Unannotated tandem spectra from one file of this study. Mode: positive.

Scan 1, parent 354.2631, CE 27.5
56.0503	179
67.0549	240
69.0706	375
81.0705	209
93.0703	158
95.0859	176
109.1014	220
154.1225	999
172.1330	568
196.1331	490
199.0696	151
277.2156	176
294.2424	300
354.2668	706

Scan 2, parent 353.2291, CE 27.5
70.0901	14
335.2167	6
353.2292	999

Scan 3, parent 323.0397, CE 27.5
56.9656	49
98.9757	705
116.9861	527
134.9964	234
140.0020	24
153.0075	37
219.0206	35
240.9861	56
258.9973	568
259.9990	41
277.0078	999
278.0099	62
300.0248	29
301.0111	27

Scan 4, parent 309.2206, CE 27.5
81.0704	573
91.0546	466
93.0703	799
95.0495	658
95.0859	603
105.0701	927
107.0857	491
119.0856	722
121.1013	999
131.0854	410
133.1012	506
145.1010	585
159.1167	472
309.2191	981

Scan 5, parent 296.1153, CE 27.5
70.0406	999
99.0807	47

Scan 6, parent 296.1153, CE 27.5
70.0406	999
99.0807	47

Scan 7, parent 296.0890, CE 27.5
255.0627	999
256.0669	22
296.0894	22

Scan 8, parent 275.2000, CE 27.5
93.0703	522
105.0701	547
107.0857	444
119.0856	650
121.1013	434
131.0855	579
133.1012	492
135.0802	520
145.1009	416
159.1167	732
173.1323	999
257.1166	407
257.1899	495
275.2039	652

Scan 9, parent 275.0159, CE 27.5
56.9655	528
70.9811	244
84.0816	238
101.0089	199
119.0189	698
131.0184	185
165.0068	188
174.9916	327
190.9859	594
193.0017	459
203.0398	275
206.1594	181
232.9967	271
275.0146	999

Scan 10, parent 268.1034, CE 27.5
136.0616	999
268.1035	85

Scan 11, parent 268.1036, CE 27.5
136.0616	999
268.1038	88

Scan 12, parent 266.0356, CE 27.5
119.0190	94
137.0294	25
177.0093	196
217.0406	29
219.0197	239
225.0082	22
243.0193	76
261.0302	999

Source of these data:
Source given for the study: Coriandrum sativum
Acquired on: Q Exactive
Title: Reference metabolome of Coriandrum sativum, several tissues, redundant spectra removed
